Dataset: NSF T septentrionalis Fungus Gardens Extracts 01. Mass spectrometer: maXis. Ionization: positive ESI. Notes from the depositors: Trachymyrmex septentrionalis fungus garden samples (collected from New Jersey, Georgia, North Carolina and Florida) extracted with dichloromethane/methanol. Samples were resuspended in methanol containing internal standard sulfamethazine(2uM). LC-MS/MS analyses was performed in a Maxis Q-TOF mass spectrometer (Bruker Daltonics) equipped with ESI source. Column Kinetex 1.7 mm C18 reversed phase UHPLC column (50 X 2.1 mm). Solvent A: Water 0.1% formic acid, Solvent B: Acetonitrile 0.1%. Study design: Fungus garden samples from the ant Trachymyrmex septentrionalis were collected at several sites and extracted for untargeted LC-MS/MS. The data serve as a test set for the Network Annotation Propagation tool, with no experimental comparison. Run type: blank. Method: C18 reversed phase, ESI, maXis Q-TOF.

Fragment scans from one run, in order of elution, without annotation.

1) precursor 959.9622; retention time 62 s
#M/Z|RA [%]
957.9924|100
425.1555|27
903.8791|25
915.9681|22
825.1890|20
830.3704|19
658.8649|18
254.9636|18
798.1773|18
259.1278|18
412.8499|17
703.4240|17
395.8819|17
673.0657|16
813.6317|16
523.9789|16
517.0952|16
290.1919|15
471.1872|15
667.3022|15
858.9601|15
487.1092|15

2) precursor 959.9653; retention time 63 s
#M/Z|RA [%]
957.9911|100
630.9400|16
437.2681|14
628.6500|11
337.1096|11
656.5180|10
267.0676|10
922.0157|10
585.1640|9
232.1208|9
597.2049|9
668.3550|9
691.7111|9
594.1236|8
567.3549|8
671.8223|8
755.9959|8
821.7661|8
819.0674|8
479.1035|7
826.0027|7
454.5487|7

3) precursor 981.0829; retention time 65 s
#M/Z|RA [%]
922.0110|100
480.9836|24
687.5471|22
790.4821|21
790.8870|19
279.0180|18
565.1115|17
751.8054|16
691.5991|15
860.8309|14
776.2881|13
496.0439|12
750.9321|12
713.0255|12
637.2967|12
873.2786|12
628.8802|12
700.1221|12
335.1411|12
728.1731|11
829.9966|11
962.1851|11

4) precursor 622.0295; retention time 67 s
#M/Z|RA [%]
622.0286|100
455.9847|15
540.0204|12
395.8712|10
329.0215|9
329.9601|9
463.0424|9
561.0091|8
208.9578|8
465.1058|7
319.9442|7
349.9829|7
457.9809|7
619.4055|7
426.0385|7
438.5322|7
275.0298|6
464.8499|6
415.9659|6
264.0974|6
392.2344|6
541.0057|6

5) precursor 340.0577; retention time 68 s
#M/Z|RA [%]
340.0577|100
197.0470|22
326.0201|6
301.1894|6
265.0913|5
205.1058|5
229.0975|5
257.0861|5
233.0708|5
317.2093|4
291.1115|4
300.0229|4
283.1448|4
243.2055|4
277.0716|3
203.0342|3
296.1943|3
299.1741|3
314.2061|3
244.0686|2

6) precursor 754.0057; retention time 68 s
#M/Z|RA [%]
711.9571|100
713.9551|31
712.9623|15
579.9370|13
428.4728|9
511.1261|8
472.2859|8
328.9563|7
440.9083|7
510.9803|7
428.8644|6
649.2011|6
676.0245|6
564.0366|5
495.9781|5
371.9025|5
396.0191|5
531.0592|5
430.5184|5
359.2502|5
472.8900|5
577.5256|5

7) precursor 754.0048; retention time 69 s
#M/Z|RA [%]
711.9631|100
713.9508|41
712.9595|18
384.4171|11
520.1063|8
332.9224|8
543.2980|7
709.0063|6
474.9171|6
715.0023|6
615.6937|6
371.0099|6
714.0237|6
535.9376|6
657.1791|6
425.3400|5
715.9641|5
385.2323|5
465.9952|5
579.9412|5
627.2120|5
519.9994|5

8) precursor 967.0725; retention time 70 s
#M/Z|RA [%]
922.0107|100
684.4214|22
693.2526|19
760.8672|17
921.8533|16
629.0696|15
692.5219|15
845.9352|15
800.0748|15
677.8943|14
522.9972|13
700.9054|13
732.1656|12
289.1451|12
707.4654|11
948.6824|11
756.8771|11
710.8936|10
659.1813|10
627.0963|10
814.9889|10
769.9574|9

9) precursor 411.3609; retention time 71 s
#M/Z|RA [%]
411.3665|100
229.0806|26
269.2282|26
249.1283|22
299.2828|22
304.1034|21
252.0434|20
324.1610|20
327.1676|19
332.2166|17
276.9937|16
291.0745|16
315.0105|16
229.9853|15
251.1812|15
409.3051|15
297.0925|15
386.2166|15
290.9579|15
227.0390|14
250.9143|14
325.0196|14

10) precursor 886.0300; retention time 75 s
#M/Z|RA [%]
843.9684|100
846.1094|13
528.8720|11
649.2964|11
606.9293|10
844.9658|10
844.9957|9
633.0200|9
485.1097|8
581.9191|8
477.9458|8
668.6193|8
618.9111|8
711.9617|7
546.7560|7
761.8431|6
415.8629|6
273.0233|6
617.3360|6
553.0837|6
377.8096|6
550.9957|6

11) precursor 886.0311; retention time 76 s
#M/Z|RA [%]
843.9846|100
844.9809|31
451.3000|15
649.9573|12
523.9349|10
605.9518|10
786.4313|10
734.7631|10
465.9172|9
241.0193|9
395.9369|9
607.9240|9
627.9272|9
629.0328|9
631.8824|9
412.9981|9
507.9596|8
554.8793|8
646.8334|7
817.9725|7
669.0397|7
471.3564|7

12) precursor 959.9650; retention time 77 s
#M/Z|RA [%]
957.9929|100
916.9468|12
612.9966|10
639.7437|10
841.8886|10
204.0554|9
669.0771|9
211.0956|9
221.0850|9
702.0088|9
767.1249|8
956.9431|8
715.8801|8
706.8643|8
737.8317|8
689.8132|7
569.9988|7
724.9238|7
788.1252|7
796.7046|6
608.0491|6
915.9766|6

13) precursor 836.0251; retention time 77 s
#M/Z|RA [%]
808.0081|100
836.0276|40
808.9972|16
641.9830|11
499.0259|10
638.8628|9
589.2524|9
577.0668|9
506.7318|8
586.8771|8
616.0646|8
549.0427|7
296.8728|7
518.9240|7
522.5538|7
482.9617|7
240.1036|6
655.9698|6
668.9231|6
675.2101|6
524.8708|6
547.1619|6

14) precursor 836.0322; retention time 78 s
#M/Z|RA [%]
836.0359|100
807.9863|34
551.2310|20
329.8893|17
472.9532|17
671.0564|17
358.0372|17
580.9688|16
355.0775|16
422.8973|15
569.0229|15
541.8534|14
477.1361|14
357.0663|14
537.8695|13
559.0451|13
501.8336|13
614.8679|12
572.1949|12
418.0565|11
712.0011|11
631.2391|11

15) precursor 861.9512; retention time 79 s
#M/Z|RA [%]
861.9454|100
471.0422|15
694.9370|14
729.9372|14
724.1051|13
508.9594|11
706.3652|10
598.3235|10
266.9388|9
390.9051|9
423.0567|8
508.5652|8
335.9437|7
431.0348|7
530.9304|7
556.4356|7
541.7745|7
767.1066|6
682.2235|6
474.8675|6
482.9641|6
293.0300|6

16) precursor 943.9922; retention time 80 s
#M/Z|RA [%]
944.0013|100
573.0593|16
426.8176|15
614.8954|14
646.9998|13
802.1215|11
837.3793|11
217.0793|11
627.4548|11
763.1440|11
613.0286|10
639.1218|9
727.0421|9
432.0302|9
548.8478|9
683.7940|7
501.8521|6
866.1259|6
621.7416|6
734.1060|6
613.1834|4
844.8904|4

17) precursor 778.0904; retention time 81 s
#M/Z|RA [%]
693.9922|100
453.0154|12
611.7111|11
251.1030|10
643.9756|10
469.9555|9
583.8460|9
501.9462|9
381.0100|9
616.1091|9
366.2254|8
467.7471|8
589.0026|8
304.9185|8
738.7958|7
445.9857|7
553.0187|7
359.0319|7
598.8712|7
376.9965|6
624.7419|6
242.0877|6

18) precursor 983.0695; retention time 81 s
#M/Z|RA [%]
922.0176|100
923.0303|20
622.4727|13
660.8568|12
701.7372|12
345.1972|12
691.0577|11
716.5677|11
877.5530|11
924.0177|11
595.8696|11
706.9561|11
777.0146|10
532.8824|9
819.1378|8
687.2286|8
613.3014|8
757.8798|8
575.0668|7
666.8094|7
528.9101|7
703.1147|7

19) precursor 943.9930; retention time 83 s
#M/Z|RA [%]
943.9953|100
221.1122|15
650.7978|11
405.1204|11
771.2543|11
631.9877|10
653.4335|9
651.7634|9
721.1060|8
803.6860|8
778.0047|8
794.0795|7
890.3843|7
657.7478|7
721.3901|7
719.9589|7
430.9418|7
583.1007|7
543.0753|6
659.0803|6
686.9672|6
612.9891|6

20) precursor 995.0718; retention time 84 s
#M/Z|RA [%]
922.0134|100
923.0101|33
380.9627|11
639.9119|9
690.8731|9
673.7196|7
944.9769|7
586.9823|7
805.6819|6
801.8736|6
682.9825|6
744.6241|6
789.9851|6
570.8266|5
614.8080|5
453.2086|5
670.7822|5
703.0145|5
801.9823|4
902.0653|4
413.2595|4
675.8612|4

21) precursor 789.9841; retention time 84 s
#M/Z|RA [%]
747.9420|100
749.9435|34
285.3271|13
470.9389|12
656.8830|12
509.0135|11
410.0183|11
406.8710|10
483.0558|10
527.1341|10
240.0718|9
656.3825|9
565.8655|9
690.9079|9
442.9875|9
472.9568|9
749.0302|9
415.0800|8
568.9554|8
403.8899|8
608.9443|7
621.1544|6

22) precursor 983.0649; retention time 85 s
#M/Z|RA [%]
922.0136|100
923.0156|37
943.9999|17
719.8903|12
924.0242|12
725.4092|11
892.2407|10
570.9694|9
597.0242|9
963.3596|9
665.9517|9
759.0654|9
701.1128|9
663.9436|8
668.6622|8
615.0555|8
701.7770|8
863.1494|7
747.8537|7
638.7964|7
500.9048|7
734.1477|7

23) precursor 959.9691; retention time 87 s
#M/Z|RA [%]
957.9924|100
915.9432|12
681.7906|9
752.7397|9
554.0457|8
559.0308|8
955.9573|8
779.2581|7
611.2038|7
702.9553|7
690.9969|7
584.4251|7
487.8721|6
600.0879|6
917.9622|6
643.7968|6
848.9863|6
512.9576|5
761.8493|5
916.0122|5
597.0189|5
825.9634|5

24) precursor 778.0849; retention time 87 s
#M/Z|RA [%]
693.9935|100
695.0043|13
486.8541|12
444.9317|11
539.1051|10
260.1627|10
642.9923|9
516.0590|9
732.9882|9
508.8462|9
476.9613|8
495.9589|8
619.2580|8
293.2033|8
561.9979|8
658.9819|8
408.9032|8
478.9561|8
423.9645|7
374.8776|7
614.0028|6
734.0936|6

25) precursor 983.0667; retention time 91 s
#M/Z|RA [%]
922.0020|100
944.0289|18
691.8690|17
684.9047|15
733.0724|14
923.0223|14
752.9005|13
842.9999|13
780.1675|13
705.1027|13
565.8170|12
767.2191|12
640.0262|12
679.0407|12
348.9342|12
355.0724|12
728.4846|11
486.1621|11
871.1434|11
885.8309|11
921.8305|11
658.8768|11

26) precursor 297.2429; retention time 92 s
#M/Z|RA [%]
257.2484|100
258.2545|29
217.1057|26
235.0583|22
237.1270|21
207.0280|19
193.0939|18
187.1653|16
285.0266|16
213.1286|16
185.1362|15
261.1290|14
246.9451|13
200.9622|11
275.1547|11
275.9295|5

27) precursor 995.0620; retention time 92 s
#M/Z|RA [%]
922.0058|100
923.0275|23
637.8594|6
707.7482|5
561.1013|5
742.3124|5
641.1081|5
628.8324|4
902.2158|4
861.9881|4
675.2151|4
640.8358|4
715.9978|4
693.8817|3
724.8231|3
681.8385|3
570.9055|3
893.1810|3
756.7828|3
640.8997|3
790.7209|3
639.9639|2

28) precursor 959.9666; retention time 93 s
#M/Z|RA [%]
957.9884|100
958.1205|18
915.9429|15
640.6061|14
392.0168|12
424.4752|11
637.9509|11
661.8113|11
955.9396|11
234.9961|10
524.0350|10
626.9324|10
676.8486|10
836.9106|10
217.0787|9
740.9363|9
760.9014|9
570.9862|9
673.8323|9
607.0447|8
678.3511|8
852.0510|8

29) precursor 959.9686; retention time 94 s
#M/Z|RA [%]
957.9966|100
667.4193|11
726.8693|10
493.9424|9
700.6574|8
862.6628|7
681.9856|7
718.1390|7
915.9744|7
628.9478|6
352.9908|6
359.0259|6
809.4280|6
698.7072|6
510.8270|5
655.0479|5
760.9266|5
749.0316|5
355.0602|5
631.8362|4
687.0181|4
872.8481|4

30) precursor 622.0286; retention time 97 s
#M/Z|RA [%]
622.0289|100
540.0091|24
477.9741|12
455.9855|10
410.9988|9
391.2513|9
431.9249|9
393.0594|8
300.0681|8
476.0074|8
363.2705|8
412.8456|7
470.8621|7
239.0958|7
250.9579|7
228.0993|7
510.8827|6
331.9493|6
425.0095|6
400.9589|6
457.9789|6
381.0195|5

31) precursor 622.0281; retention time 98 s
#M/Z|RA [%]
622.0281|100
558.0196|13
540.0041|11
520.9249|8
441.1172|8
364.1064|8
215.1121|7
204.9759|7
540.0369|7
351.9497|7
164.9639|7
303.0547|7
251.0654|6
401.2654|6
396.0007|6
426.0179|6
501.1494|6
261.0023|6
378.9691|6
488.1914|6
583.9872|5
314.9674|5

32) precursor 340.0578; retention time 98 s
#M/Z|RA [%]
340.0583|100
212.0210|17
179.0681|13
215.1424|13
256.2637|12
257.2463|12
229.1060|11
225.0445|10
197.0421|9
326.0172|9
323.2433|8

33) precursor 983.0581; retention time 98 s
#M/Z|RA [%]
922.0038|100
923.0183|31
681.3615|21
845.0807|14
678.7697|13
694.9242|13
810.6511|11
701.0614|11
596.8335|11
414.2656|11
943.9714|11
561.2784|10
663.8726|9
633.7540|8
620.8638|8
789.6675|8
608.8613|8
558.0188|8
768.9490|8
586.8845|7
831.9330|7
889.2623|7

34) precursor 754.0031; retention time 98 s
#M/Z|RA [%]
711.9639|100
713.9665|46
712.9597|14
675.9407|10
215.1243|9
714.9782|7
613.0125|7
278.0229|7
564.0596|7
610.8571|6
714.0439|6
523.9590|6
542.2593|6
435.9786|6
586.8579|6
433.9666|6
650.9468|6
559.9152|5
197.0589|5
440.9848|5
477.9167|5
462.9951|5

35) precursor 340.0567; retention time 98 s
#M/Z|RA [%]
340.0573|100
189.0424|26
197.0458|23
229.1051|20
211.0665|18
225.0424|14
295.2036|13
257.1319|13
326.0231|10
331.1773|8

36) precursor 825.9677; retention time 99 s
#M/Z|RA [%]
825.9677|100
783.9152|7
785.9202|5
696.9736|5
822.0408|4
464.9466|4
607.3513|4
529.9806|4
386.8366|3
435.9059|3
719.1376|3
693.9623|3
710.8988|3
786.9238|3
581.9323|3
522.8829|3
659.1282|2
515.2822|2
689.1832|2
730.0186|2
470.9185|2
631.0318|2

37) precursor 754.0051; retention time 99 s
#M/Z|RA [%]
711.9562|100
713.9578|89
712.9556|16
543.2830|8
567.9506|7
451.8835|6
458.9006|6
712.0538|6
459.7190|6
714.1118|6
430.9550|6
544.9331|6
581.9301|5
714.1554|5
359.0767|5
549.1321|5
267.2270|5
368.9745|5
559.0411|4
512.5249|4
714.9509|4
663.0356|4

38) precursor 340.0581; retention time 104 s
#M/Z|RA [%]
340.0575|100
197.0494|18
253.0665|13
225.0300|11
263.1348|10
230.9419|10
326.0298|10
235.1735|10
295.2937|9
292.2136|8
229.0787|7
251.1138|7
269.2177|6

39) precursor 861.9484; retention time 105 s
#M/Z|RA [%]
861.9582|100
231.0939|15
516.8482|15
339.2084|14
511.0092|14
638.0982|12
848.9246|11
669.0757|11
508.8337|11
596.8603|10
830.6849|10
596.0024|10
525.9780|10
707.0023|10
510.8903|10
570.9098|10
729.7502|10
359.9355|9
531.1010|9
690.8242|9
723.1326|9
663.2094|9

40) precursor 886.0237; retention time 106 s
#M/Z|RA [%]
843.9849|100
844.9634|14
469.1497|13
881.9718|8
845.0408|8
724.9396|8
543.0361|8
585.8967|7
510.8884|7
777.3652|6
221.0725|6
598.0756|6
504.6555|6
847.9693|6
519.1733|5
883.0350|5
747.0529|5
505.2016|4
521.1262|4
454.9341|4
826.9857|4
451.0868|4

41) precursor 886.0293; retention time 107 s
#M/Z|RA [%]
843.9836|100
334.9394|12
495.1437|11
502.9077|11
491.0226|10
844.9297|10
528.9617|9
463.8998|9
602.9997|9
688.0283|9
848.8712|9
442.8279|8
758.9614|8
843.8844|8
662.8416|8
881.9608|7
558.9900|7
686.7369|7
680.0513|7
666.9252|6
732.6161|6
426.3409|6

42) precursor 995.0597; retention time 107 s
#M/Z|RA [%]
922.0081|100
923.0643|14
924.0208|10
636.3568|10
760.3037|8
777.8047|8
658.9236|7
987.5706|7
653.7447|6
221.0770|6
621.1305|6
463.9976|6
933.1823|5
922.6055|5
533.5337|5
659.0090|5
787.0858|5
576.9943|5
716.8442|5
923.0017|5
686.7457|4
779.0193|4

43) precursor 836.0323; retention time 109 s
#M/Z|RA [%]
836.0337|100
809.0150|47
808.0005|42
655.8890|20
300.0707|15
693.9898|11
661.5334|11
465.0881|10
556.8698|9
444.7781|8
578.8707|8
641.2432|8
694.9875|8
627.4934|8
623.7941|8
785.9713|7
737.3547|7
810.4251|7
604.0256|7
675.9728|7
726.8857|7
808.1883|7

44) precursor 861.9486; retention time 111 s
#M/Z|RA [%]
861.9486|100
434.1275|14
546.9136|13
447.9948|13
584.8176|12
575.8024|12
644.8251|12
625.0520|9
313.2090|9
628.7755|9
427.2437|8
591.0970|8
717.1401|8
672.8283|7
684.9327|7
655.4491|7
549.8882|6
522.7305|6
535.2004|6
858.0458|5
563.9294|5

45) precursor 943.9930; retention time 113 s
#M/Z|RA [%]
943.9983|100
652.1420|13
640.9331|12
780.7263|12
656.8190|11
902.0366|10
649.7566|10
313.2153|10
593.0190|10
927.0190|9
375.1646|9
221.0663|9
700.9309|8
771.8390|8
682.5791|8
506.1544|8
468.7541|7
774.9395|7
442.8848|7
464.9317|7
381.0209|7
526.1302|7

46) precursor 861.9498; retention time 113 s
#M/Z|RA [%]
861.9484|100
546.9282|15
529.9278|15
579.1235|12
512.0053|11
591.0773|10
581.2540|10
729.7396|8
572.9861|8
639.8418|7
671.0734|7
340.9957|7
571.8508|7
808.0160|6
850.0723|6
550.0030|6
660.8443|6
682.9448|6
598.9860|5
821.7298|5
844.4466|5
670.7939|5

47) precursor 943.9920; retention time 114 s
#M/Z|RA [%]
943.9904|100
552.9107|14
614.9427|13
849.9760|13
368.9709|12
674.9437|12
371.1974|10
261.1089|9
478.9797|9
717.1503|9
843.9612|9
469.9126|9
668.9776|9
590.9414|9
765.0045|9
786.7658|9
871.0011|9
668.0964|8
557.8893|8
695.0048|8
771.0165|8
677.0697|7

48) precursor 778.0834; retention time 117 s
#M/Z|RA [%]
693.9865|100
299.0630|20
518.5186|18
294.8373|17
512.8192|16
420.1345|16
740.8577|15
516.8776|13
552.0126|13
579.9664|12
554.9050|12
391.1418|10
521.9551|10
686.8833|8
695.9719|7
516.1524|5
602.1448|5

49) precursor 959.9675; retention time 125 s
#M/Z|RA [%]
957.9948|100
915.9667|17
370.0248|16
832.1976|15
713.7780|12
429.9331|12
545.9681|12
538.8864|11
396.8836|11
534.3544|11
533.8280|10
779.9143|10
650.9094|10
736.9548|10
713.8884|10
499.9768|9
575.0564|8
667.0991|8
668.8941|8
855.4451|8
658.6833|7
916.0118|7

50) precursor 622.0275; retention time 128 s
#M/Z|RA [%]
622.0302|100
455.9948|27
540.0077|21
337.1011|10
351.9637|10
184.9617|9
366.2875|9
330.9019|9
442.4901|9
558.0234|8
217.0309|8
477.9889|7
511.8663|7
271.9338|7
483.1317|7
362.9148|6
395.1930|6
437.0211|6
313.2059|6
331.0026|6
353.0351|6
335.9364|6

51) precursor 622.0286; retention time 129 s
#M/Z|RA [%]
622.0298|100
540.0064|12
477.9872|12
243.0197|8
225.0509|7
254.9581|5
467.0257|5
418.9760|5
434.0433|5
616.9615|5
274.0180|5
477.8463|5
497.2355|5
603.3649|5
423.1514|4
289.1560|4
414.8843|4
406.8707|4
538.8805|4
571.8964|3
542.2596|3
580.5297|3

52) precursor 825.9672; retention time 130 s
#M/Z|RA [%]
825.9638|100
783.9260|13
449.9150|8
823.0425|8
521.0090|7
419.0826|7
317.2393|6
471.9045|6
594.9598|5
465.9727|5
581.9405|5
543.0611|5
822.0034|5
429.9123|4
749.7172|4
527.8061|4
554.2233|4
692.9390|4
784.0477|4
785.8985|4
582.0336|4
614.9507|4

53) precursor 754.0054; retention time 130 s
#M/Z|RA [%]
711.9548|100
712.9611|21
713.9528|16
519.4328|8
381.1871|6
271.2692|5
447.0779|5
449.9134|5
694.9389|5
427.1458|5
450.9921|5
556.9310|5
384.9442|4
384.8235|4
530.9500|4
579.9415|4
714.0414|4
467.9290|4
627.8842|4
713.0253|4
427.2386|4
535.8882|4

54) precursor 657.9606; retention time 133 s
#M/Z|RA [%]
617.9080|100
615.9128|54
619.9033|26
616.9214|24
587.3638|19
387.3654|18
444.9211|16
428.1205|15
237.0434|14
353.9167|14
546.1248|14
262.1011|14
351.2529|14
553.0718|14
362.8529|13
388.9787|13
457.8773|13
416.9540|13
470.1093|13
411.2410|13
302.8228|13
304.8635|12

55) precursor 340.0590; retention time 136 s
#M/Z|RA [%]
340.0560|100
198.0553|14
213.1286|13
237.1531|11
229.1141|11
197.0455|10
212.1223|9
297.0898|9
219.0575|9
281.2425|7

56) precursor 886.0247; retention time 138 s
#M/Z|RA [%]
843.9843|100
844.9774|25
514.9755|16
594.8826|12
737.0961|12
512.9104|11
544.8801|11
229.9761|11
785.1379|11
301.1387|10
844.0743|10
497.0208|10
650.0853|10
693.1304|10
640.8153|10
853.5196|10
664.9316|9
744.9350|9
853.8986|9
709.1871|8
259.2341|8
373.0837|8

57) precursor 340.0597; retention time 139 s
#M/Z|RA [%]
340.0578|100
225.0414|13
274.9290|6
208.0304|6
239.0482|6
326.0143|5
221.1505|5
217.0798|5
297.2203|5
197.0430|5
211.0648|4
227.0517|4
205.0357|4
286.1623|4
229.0768|4
265.1299|4
255.1690|4
240.8995|3
206.9727|3
221.1012|3
247.0575|3
187.1617|2

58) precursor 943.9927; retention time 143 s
#M/Z|RA [%]
943.9827|100
830.1611|13
704.6528|12
773.0593|12
760.8012|12
779.8869|11
203.0929|10
565.1217|9
713.9774|9
581.8672|9
660.1183|9
652.1343|8
568.0145|8
249.1859|8
515.0623|8
937.9519|8
426.2761|7
638.9370|7
609.9782|7
634.0928|7
815.2874|7
902.0294|6

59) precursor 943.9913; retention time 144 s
#M/Z|RA [%]
943.9991|100
426.9651|13
568.9426|11
596.7245|10
783.9910|10
365.0021|9
779.0267|8
677.9589|8
391.2108|8
641.0397|8
456.0829|7
719.2369|7
766.1594|7
745.0259|7
817.1406|7
577.0904|7
642.9787|6
736.8149|6
790.0068|6
773.9777|6
558.9888|5
808.9990|5

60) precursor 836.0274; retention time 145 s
#M/Z|RA [%]
808.0008|100
836.0375|57
809.0107|50
490.4598|20
664.7985|13
384.9226|13
471.9663|13
519.4102|12
598.9371|12
451.0793|12
531.0099|12
543.1011|12
643.1979|12
766.2764|11
399.0095|11
716.0945|10
653.0144|10
388.9922|10
194.1149|10
566.8567|10
528.8644|10
775.3887|9

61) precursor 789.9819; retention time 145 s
#M/Z|RA [%]
747.9363|100
749.9349|47
612.2300|21
314.1912|19
471.9528|18
467.7968|17
245.0835|16
279.2540|16
453.9948|15
494.9082|15
604.9435|15
310.9514|15
599.2219|14
501.8643|14
443.9431|13
545.0477|13
748.9357|13
601.1163|12
596.8251|12
699.7635|12
601.8481|12
577.9171|11

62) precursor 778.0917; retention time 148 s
#M/Z|RA [%]
693.9940|100
492.9165|20
694.9883|18
565.0303|17
496.9421|15
568.9321|15
415.0200|14
521.9814|14
296.9473|14
731.9965|13
560.2104|13
461.0641|12
491.9564|12
694.0756|12
541.9179|11
385.2420|11
426.0033|11
580.9689|11
477.0569|10
513.1093|10
583.9514|10
361.9546|10

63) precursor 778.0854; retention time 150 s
#M/Z|RA [%]
693.9959|100
695.0184|15
694.9798|15
357.0678|12
533.1784|11
208.0404|11
236.9911|11
578.9340|9
374.8522|8
504.9052|8
456.9359|7
463.0054|7
661.9290|7
758.8018|7
382.2484|6
503.2129|6
646.9388|6
425.0649|6
430.0974|6
423.0872|6
580.1830|6
606.9785|6
